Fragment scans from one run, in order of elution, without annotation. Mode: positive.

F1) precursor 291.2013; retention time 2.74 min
135.028		722
141.075		1000
142.015		741
196.888		741
208.991		389
210.926		741
228.952		926
230.898		629
234.939		611
258.898		815
272.254		259

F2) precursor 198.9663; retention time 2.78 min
106.992		369
114.982		369
120.949		414
122.948		369
134.944		423
138.953		414
139.949		360
140.957		613
156.958		1000
158.967		360
169.071		432
174.973		549
175.050		387
182.977		423

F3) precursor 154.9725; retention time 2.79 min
84.109		343
88.952		243
97.954		225
99.930		207
115.965		1000
116.937		284
124.971		473
125.973		237
131.999		320
133.976		615
134.940		414
135.178		118
141.054		237
152.948		219

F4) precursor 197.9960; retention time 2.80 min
100.965		209
120.937		233
122.948		528
136.919		245
138.950		663
139.855		264
146.974		190
152.957		251
156.959		166
157.953		203
173.961		270
174.972		1000
174.995		325
178.982		203

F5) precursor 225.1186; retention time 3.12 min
98.964		542
114.959		433
120.950		767
123.044		417
137.969		492
138.961		567
140.962		375
145.005		333
156.975		1000
162.958		442
166.965		425
175.989		375
176.978		375
213.077		358

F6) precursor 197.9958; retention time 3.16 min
116.974		321
120.960		290
122.949		305
134.938		336
136.975		649
138.955		1000
154.927		321
156.961		351
159.966		420
168.966		397
170.961		298
174.973		580
174.983		611
175.971		443

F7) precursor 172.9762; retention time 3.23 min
88.976		283
98.973		214
116.976		234
117.925		276
120.940		331
128.943		352
133.977		214
134.132		103
134.940		386
138.950		697
139.054		255
139.953		303
156.960		1000

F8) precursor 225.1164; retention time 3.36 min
98.961		434
101.948		354
116.973		389
120.951		1000
122.951		407
154.961		460
156.939		690
156.970		796
166.938		478
167.955		389
168.963		416
170.974		522
174.983		398
182.905		398

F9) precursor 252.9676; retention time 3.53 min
107.081		259
110.061		311
119.082		259
127.036		400
158.923		459
168.973		259
196.070		296
198.929		1000
209.841		319
213.928		296
216.937		341
234.951		296
236.944		230
252.966		370

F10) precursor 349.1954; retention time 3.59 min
156.075		750
161.098		729
196.941		771
197.106		750
216.952		750
224.955		855
241.132		771
242.947		875
243.018		875
244.924		1000
274.855		729
278.922		708
335.805		792
347.174		729

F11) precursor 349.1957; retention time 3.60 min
110.071		719
130.071		1000
136.056		754
159.119		789
178.902		701
208.100		947
232.012		667
262.929		754
275.026		895
293.136		667
316.869		842
319.386		667
332.211		719
333.151		737

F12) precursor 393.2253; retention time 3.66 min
134.049		758
149.016		586
185.048		586
234.871		845
256.958		707
266.820		552
267.129		552
281.852		758
289.813		586
323.859		1000
343.376		879
346.859		672
349.954		793
361.141		828

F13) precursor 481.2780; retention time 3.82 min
129.104		1000
257.108		875
268.135		821
272.898		750
288.926		1000
306.971		750
311.209		696
342.142		875
386.200		696
390.810		803
434.817		803
455.753		678
466.236		982
479.231		660

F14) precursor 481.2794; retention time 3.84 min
102.050		546
102.991		792
119.049		1000
121.896		611
176.113		571
180.081		623
227.013		623
228.094		559
312.935		728
336.780		546
365.851		559
368.215		779
399.041		688
402.899		636

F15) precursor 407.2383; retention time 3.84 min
92.053		706
137.131		721
147.076		809
236.090		603
241.074		662
248.937		632
286.930		721
294.354		706
295.835		676
296.924		676
341.266		647
350.889		618
359.242		1000
392.796		706

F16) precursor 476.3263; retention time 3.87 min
116.013		338
122.094		397
133.083		1000
149.001		331
263.159		309
288.986		346
310.899		331
334.169		353
359.305		390
363.839		360
367.867		397
374.855		331
397.864		338
437.323		338

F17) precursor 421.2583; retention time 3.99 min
129.108		964
149.045		909
153.057		964
154.936		909
177.044		745
209.132		927
258.152		927
291.340		800
320.006		709
326.871		891
354.890		818
354.931		1000
369.304		909
417.263		964

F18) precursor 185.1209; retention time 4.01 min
88.951		1000
106.963		963
115.971		454
120.053		435
120.953		407
124.972		926
126.969		435
133.978		444
134.977		500
138.951		481
143.988		481
150.951		417
171.101		472
174.984		519

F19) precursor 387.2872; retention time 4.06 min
178.119		323
196.126		323
202.088		323
204.057		346
205.129		1000
206.138		309
209.109		316
218.835		316
222.107		448
230.938		448
250.119		353
259.116		360
272.031		419
339.360		404

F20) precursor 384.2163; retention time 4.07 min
121.095		214
178.122		298
183.147		256
205.129		1000
227.104		203
271.122		158
273.174		161
297.895		179
298.899		154
300.816		172
305.682		186
336.860		161
337.855		182
382.232		179

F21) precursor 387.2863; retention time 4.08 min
133.982		114
149.021		122
171.094		114
176.880		95
178.122		465
196.126		108
205.130		1000
292.901		105
299.103		100
311.885		95
313.146		135
334.869		124
346.210		100
371.131		100

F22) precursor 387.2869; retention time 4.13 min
163.072		41
178.119		262
205.129		1000
206.132		119
208.039		80
273.859		49
357.936		44

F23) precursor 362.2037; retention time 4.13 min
156.138		863
179.105		672
183.146		1000
220.951		740
224.889		617
258.917		850
266.059		631
275.815		644
301.202		644
329.887		781
344.397		617
346.139		808
356.176		699
359.682		617

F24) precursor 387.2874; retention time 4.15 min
178.119		250
205.130		1000
206.132		112

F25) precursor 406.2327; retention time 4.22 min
166.088		719
208.094		754
251.124		719
259.949		947
273.154		824
287.149		772
292.911		737
308.913		1000
319.945		912
347.151		754
347.674		789
361.947		930
363.232		702
403.206		807

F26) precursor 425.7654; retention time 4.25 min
103.038		657
133.089		814
144.080		800
153.079		729
171.068		586
279.877		1000
300.081		686
330.169		800
339.819		800
355.415		600
371.265		643
375.345		600
388.876		829
403.231		771

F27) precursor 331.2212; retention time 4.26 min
130.144		699
134.942		889
152.115		699
154.936		683
167.008		794
182.945		794
185.097		730
222.098		699
232.905		1000
272.107		699
290.892		857
292.891		683
294.098		714
294.918		714

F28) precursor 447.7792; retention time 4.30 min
133.083		702
155.098		746
161.081		776
166.091		851
280.930		687
296.695		702
326.332		657
343.199		702
358.363		672
365.855		851
367.333		687
410.703		791
414.147		776
446.277		1000

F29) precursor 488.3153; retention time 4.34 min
120.081		808
158.998		673
188.107		827
207.119		885
221.132		770
258.885		904
317.837		731
324.196		962
326.177		789
368.348		846
368.929		1000
457.228		770
472.245		885
486.420		923

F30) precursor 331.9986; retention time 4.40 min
128.921		564
136.064		667
140.140		1000
175.082		577
178.081		628
183.128		552
212.914		577
230.926		718
248.918		552
256.119		552
258.866		577
265.155		757
292.023		628
301.901		577

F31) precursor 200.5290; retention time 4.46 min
105.945		367
106.989		367
111.080		352
120.957		422
122.952		359
124.998		398
134.072		594
134.937		359
140.147		352
140.960		1000
143.089		375
168.960		367
176.943		414
198.929		430

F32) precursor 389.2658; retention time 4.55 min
107.046		839
149.020		804
182.918		768
191.918		875
213.105		892
219.089		750
257.130		750
282.888		804
289.870		875
297.896		1000
317.391		750
329.370		768
341.865		839
374.177		839

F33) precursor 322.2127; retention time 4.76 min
150.096		188
160.122		164
181.071		168
208.086		199
218.156		161
221.935		175
244.137		192
246.147		1000
246.181		606
247.148		199
248.163		260
253.147		178
264.158		431
267.878		219

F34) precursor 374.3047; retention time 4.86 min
97.105		722
161.124		708
173.044		667
185.119		611
215.069		611
252.865		611
275.948		653
277.093		681
281.911		722
297.229		597
309.771		722
312.875		875
318.210		1000
354.883		694

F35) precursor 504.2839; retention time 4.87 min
115.958		731
144.067		770
198.065		558
204.976		615
206.918		846
211.059		635
237.161		770
341.174		712
362.864		770
368.868		654
371.675		1000
379.928		981
451.843		673
484.986		885

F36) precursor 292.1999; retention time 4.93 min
105.040		254
107.021		343
123.063		282
124.039		271
138.082		613
152.071		254
164.068		337
172.111		254
181.072		431
194.082		1000
195.082		420
208.092		442
246.878		254
252.952		271

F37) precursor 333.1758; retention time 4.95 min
98.065		671
121.095		685
140.141		603
149.057		699
237.119		740
251.907		712
253.134		712
276.173		740
278.178		617
314.116		617
316.087		699
321.184		795
331.213		1000
331.262		658

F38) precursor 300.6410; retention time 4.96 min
123.079		440
129.052		495
162.060		440
172.001		422
204.914		459
213.920		431
218.109		449
222.128		431
226.237		468
236.099		468
237.076		431
252.055		514
255.183		1000
256.225		413

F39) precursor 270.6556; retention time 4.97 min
121.102		921
127.070		843
147.122		863
150.136		902
156.088		980
169.085		843
181.090		882
196.070		824
214.115		980
223.132		882
225.047		1000
226.124		863
229.033		961
253.137		902

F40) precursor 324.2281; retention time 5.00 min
103.949		62
150.093		84
201.910		64
208.167		181
209.170		83
220.165		110
239.888		60
248.164		982
248.199		488
249.164		198
249.203		76
266.174		1000
267.177		95
292.183		101

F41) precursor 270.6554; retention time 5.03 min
53.913		771
116.015		853
122.111		1000
127.032		803
147.110		787
157.017		771
161.131		803
185.086		902
201.017		738
207.105		983
213.146		754
219.204		935
226.132		983
252.906		754

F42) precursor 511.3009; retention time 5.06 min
175.146		755
223.131		792
240.092		736
269.205		849
292.806		736
306.873		830
316.009		736
338.660		1000
381.859		755
414.791		887
429.083		811
456.228		811
471.835		755
476.815		849

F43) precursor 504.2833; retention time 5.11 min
123.118		1000
244.070		736
282.868		717
290.158		793
319.187		793
348.246		736
370.336		830
387.049		906
430.271		717
443.194		736
450.126		943
474.280		868
487.241		849
502.254		830

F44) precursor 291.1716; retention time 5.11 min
48.944		529
105.037		529
105.066		647
139.033		1000
160.127		670
207.901		577
210.146		694
215.138		553
217.122		529
218.094		565
230.931		682
235.118		518
244.133		577
253.136		553

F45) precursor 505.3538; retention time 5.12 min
164.917		927
255.024		745
255.110		745
255.164		745
280.181		927
329.886		727
364.849		891
384.125		1000
404.870		854
413.761		1000
415.208		763
443.194		927
454.763		781
489.330		763

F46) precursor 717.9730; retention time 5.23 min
246.146		426
306.685		500
354.200		370
379.184		398
412.274		426
430.291		1000
431.321		657
466.315		852
467.332		398
485.296		472
485.799		519
488.302		472
663.681		537
700.454		454

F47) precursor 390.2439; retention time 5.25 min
109.103		179
133.030		188
149.023		338
161.131		192
192.097		226
193.072		188
260.198		1000
261.206		252
262.104		184
309.848		226
330.252		179
344.845		201
369.878		239
387.202		188

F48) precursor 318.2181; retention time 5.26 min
117.060		121
123.062		121
164.068		123
164.085		118
167.054		121
180.067		141
181.072		296
182.077		275
194.078		1000
195.081		293
204.133		116
223.117		139
267.913		154
268.895		118

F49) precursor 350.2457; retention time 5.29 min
95.051		271
117.068		288
131.083		282
171.080		318
173.877		318
175.037		265
186.084		323
203.114		271
253.096		341
274.176		1000
274.212		1000
292.193		935
294.206		465
308.878		323

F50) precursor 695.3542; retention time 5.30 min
247.250		623
347.074		698
348.194		811
408.033		736
437.186		585
453.156		736
457.049		1000
491.160		641
514.857		641
516.073		604
535.279		623
660.055		679
660.894		754
679.920		585

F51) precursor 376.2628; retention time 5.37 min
136.077		194
159.114		234
190.130		454
201.078		198
216.896		203
260.200		330
300.194		1000
300.230		189
301.193		198
301.234		216
312.910		189
318.206		952
320.212		194
353.904		203

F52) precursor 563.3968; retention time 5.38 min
130.087		1000
177.036		759
243.139		793
243.173		862
258.108		793
261.196		896
293.106		759
346.351		931
419.042		759
467.074		845
481.237		914
491.592		879
510.180		776
561.298		914

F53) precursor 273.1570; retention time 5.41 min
119.084		293
142.020		307
145.101		264
152.966		250
157.035		329
175.032		293
185.992		357
195.024		314
195.063		364
198.929		1000
216.941		329
234.972		257
235.980		443
241.058		371

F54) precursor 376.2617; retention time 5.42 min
144.916		251
162.085		474
185.013		257
233.130		257
244.171		314
262.826		286
270.913		343
300.195		829
300.225		1000
301.194		469
318.201		817
319.214		480
323.247		297
356.883		263

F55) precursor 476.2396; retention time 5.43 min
121.091		486
170.904		322
250.177		1000
255.098		322
260.203		329
263.095		443
317.171		386
326.947		329
332.861		329
359.241		314
359.898		314
368.711		350
429.276		329
432.229		436

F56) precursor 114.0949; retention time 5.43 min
48.883		1000

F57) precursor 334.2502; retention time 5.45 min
117.071		171
123.061		217
125.027		143
136.072		217
193.149		147
216.943		182
223.864		161
234.186		1000
235.189		147
242.184		150
274.891		143
315.221		171
325.969		168
332.220		154

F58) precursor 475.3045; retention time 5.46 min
177.054		210
191.069		237
223.096		219
250.175		1000
259.132		237
267.139		192
299.902		224
314.144		219
341.244		192
405.436		192
417.357		196
428.241		224
429.272		247
429.306		224

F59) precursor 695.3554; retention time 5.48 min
199.845		872
257.124		830
392.074		978
398.139		872
409.236		830
448.233		830
482.823		872
482.872		809
502.848		1000
509.313		787
513.815		1000
532.121		830
540.954		894
600.934		936

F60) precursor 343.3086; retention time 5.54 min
120.999		191
123.116		216
162.047		241
166.917		211
183.176		563
211.895		241
222.956		211
233.084		216
233.981		201
240.230		1000
241.234		367
283.216		221
332.237		241
341.232		206

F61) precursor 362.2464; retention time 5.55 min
137.082		354
148.073		354
149.055		370
175.089		378
225.878		646
232.956		394
260.199		527
266.195		378
286.215		1000
290.898		394
304.187		496
320.925		370
330.202		425
360.245		858

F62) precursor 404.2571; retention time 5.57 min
107.095		188
127.034		302
145.047		1000
146.052		285
147.054		160
162.965		184
165.130		181
197.830		215
208.979		177
211.128		181
230.149		205
260.200		743
296.166		184
328.225		160

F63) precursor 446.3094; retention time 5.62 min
107.079		251
120.085		289
132.954		223
271.132		265
281.173		218
300.191		275
338.250		436
347.871		232
385.883		223
387.163		237
399.681		223
402.237		223
405.211		228
414.265		1000

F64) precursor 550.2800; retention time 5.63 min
127.043		459
132.109		496
142.119		504
144.066		432
145.060		1000
150.033		496
320.119		441
339.165		469
357.139		423
370.182		577
370.295		541
387.225		478
422.446		441
423.396		423

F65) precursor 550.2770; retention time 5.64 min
109.074		346
144.064		654
145.060		872
185.090		513
242.117		1000
263.146		327
264.054		327
265.136		314
288.182		321
289.969		327
321.324		404
333.940		314
428.828		378
534.327		468

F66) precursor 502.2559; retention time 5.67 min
91.052		205
147.112		315
199.086		201
222.024		237
229.042		210
248.080		269
329.182		196
331.146		205
384.005		215
443.204		242
458.243		1000
459.250		402
484.222		224
497.594		205

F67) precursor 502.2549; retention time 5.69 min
156.041		600
175.079		634
254.136		556
258.949		589
327.872		567
329.876		567
399.213		611
403.231		567
413.940		589
426.811		667
456.226		823
458.246		823
460.222		1000
500.270		567

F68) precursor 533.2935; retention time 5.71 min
179.105		842
275.082		807
281.119		702
290.898		965
355.955		772
380.130		702
382.824		859
391.774		1000
416.849		702
420.355		947
426.885		824
453.949		684
472.804		702
477.811		807

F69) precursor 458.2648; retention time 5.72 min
91.054		456
127.032		447
160.995		404
178.033		404
180.111		482
204.982		430
244.077		447
251.061		404
254.104		404
298.084		404
355.181		1000
356.183		509
357.192		728
380.386		395

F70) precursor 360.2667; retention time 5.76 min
97.009		242
108.089		274
123.068		468
166.006		242
169.020		296
183.042		317
192.147		290
237.107		231
258.134		237
259.052		306
260.201		1000
271.933		306
277.133		237
326.016		242

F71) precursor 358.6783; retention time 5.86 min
124.992		423
130.997		434
175.066		543
194.095		531
205.085		417
219.051		548
235.048		411
261.024		497
275.118		1000
276.126		480
277.138		577
293.053		663
311.060		680
356.142		594

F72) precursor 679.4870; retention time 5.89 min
111.043		280
125.065		274
127.038		304
150.131		268
159.114		470
163.149		280
179.140		304
243.210		274
244.215		268
260.207		298
261.215		1000
434.697		304
437.190		274
529.315		280

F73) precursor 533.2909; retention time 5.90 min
112.033		865
119.088		962
139.108		865
140.140		962
245.073		981
284.286		904
286.313		865
307.016		865
317.071		942
346.933		788
351.213		807
360.974		1000
438.322		846
529.072		865

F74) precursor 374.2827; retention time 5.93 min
103.060		105
123.065		180
136.074		218
137.073		126
143.082		129
148.084		105
157.099		134
159.023		124
170.012		129
205.135		110
206.172		110
260.119		105
260.196		1000
261.203		304

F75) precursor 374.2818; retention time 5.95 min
60.982		168
105.064		152
136.075		143
144.083		140
168.076		165
184.164		149
192.135		175
201.082		156
250.131		171
250.948		165
260.197		1000
261.200		279
263.126		152
288.983		181

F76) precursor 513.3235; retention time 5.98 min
93.076		348
104.104		804
124.116		310
132.038		304
146.982		323
163.146		310
173.107		342
175.149		418
215.176		285
233.245		361
259.204		462
294.101		291
510.377		297
511.287		1000

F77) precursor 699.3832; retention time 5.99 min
185.040		244
313.104		256
322.203		267
335.146		273
367.692		395
368.177		250
437.192		337
438.213		314
445.197		244
476.381		238
492.900		267
567.204		262
695.439		256
697.336		1000

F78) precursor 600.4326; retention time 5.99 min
99.972		174
103.943		216
127.113		211
168.033		221
281.241		188
293.051		207
337.241		183
346.166		225
350.155		197
358.167		216
359.215		188
411.066		193
553.273		244
582.405		1000

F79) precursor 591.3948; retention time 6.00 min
135.051		852
163.093		722
184.070		1000
210.118		796
260.300		870
350.207		926
356.109		815
372.198		815
379.933		741
388.932		759
400.860		889
486.759		815
508.775		722
534.261		815

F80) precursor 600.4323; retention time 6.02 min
105.111		214
178.919		260
247.125		214
249.163		260
307.159		344
337.105		292
338.268		229
359.686		260
365.149		229
386.013		271
408.005		271
582.395		1000
583.406		547
584.400		266

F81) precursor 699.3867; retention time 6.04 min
175.134		216
261.029		229
281.107		303
321.054		195
437.193		1000
438.202		264
439.223		178
446.705		186
453.097		173
455.111		195
461.152		229
588.136		216
621.333		182
697.313		173

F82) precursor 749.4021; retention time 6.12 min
146.989		561
185.075		658
251.963		548
408.330		931
437.107		753
437.193		1000
491.248		726
547.887		534
575.796		534
591.069		945
620.128		726
638.220		630
648.701		561
715.336		617

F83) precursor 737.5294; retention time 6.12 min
179.110		1000
220.074		793
243.040		830
300.067		811
361.228		811
375.198		906
453.024		887
502.347		774
537.340		830
581.748		793
643.834		774
648.935		736
653.150		755
687.060		925

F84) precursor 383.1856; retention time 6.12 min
131.022		347
133.059		333
140.022		431
147.030		368
221.121		1000
237.060		354
255.117		347
271.125		562
276.128		354
293.052		389
299.231		472
358.377		396
368.195		465
374.169		403

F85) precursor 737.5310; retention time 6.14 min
167.103		830
193.094		936
234.177		808
427.231		830
437.186		872
445.087		830
461.136		830
465.256		808
571.387		830
577.508		936
587.186		808
591.206		851
604.824		1000
631.861		872

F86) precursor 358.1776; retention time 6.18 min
130.999		773
145.053		414
156.036		1000
159.001		508
196.115		406
206.112		383
213.042		406
217.048		391
219.012		625
219.052		430
228.053		414
277.137		484
293.054		781
311.059		430

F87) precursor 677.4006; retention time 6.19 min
145.046		136
163.145		182
164.063		136
177.162		459
239.063		128
243.216		277
261.221		378
262.223		155
317.207		149
353.266		182
431.198		147
528.473		149
569.710		166
675.358		1000

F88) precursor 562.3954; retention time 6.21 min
104.105		1000
132.108		461
173.136		349
178.108		323
204.094		342
228.179		329
239.239		349
276.041		342
291.119		362
316.165		349
367.181		342
378.836		342
419.944		362
473.211		336

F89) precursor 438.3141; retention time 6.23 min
98.984		1000
111.119		461
123.088		557
157.881		409
173.017		417
210.199		391
230.929		391
252.157		487
269.242		426
331.078		435
349.292		417
369.243		400
375.882		391
397.842		383

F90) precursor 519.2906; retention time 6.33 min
109.100		78
185.078		83
188.038		87
199.033		80
271.128		1000
272.130		117
273.139		103
291.119		84
314.126		80
320.148		83
332.985		86
431.040		86
433.211		162
437.202		84

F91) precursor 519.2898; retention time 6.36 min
104.105		180
151.149		117
164.075		82
184.075		81
213.007		87
221.111		85
227.133		79
236.145		122
271.128		1000
272.134		390
273.133		116
299.082		79
307.145		123
450.892		88

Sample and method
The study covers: Acropora, Porites
Mass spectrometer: maXis
Extract: 70% methanol
Material: coral or algae tissue disc
Setting: Vostok island
Transect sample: B
Method: maXis qTOF positive mode
Study: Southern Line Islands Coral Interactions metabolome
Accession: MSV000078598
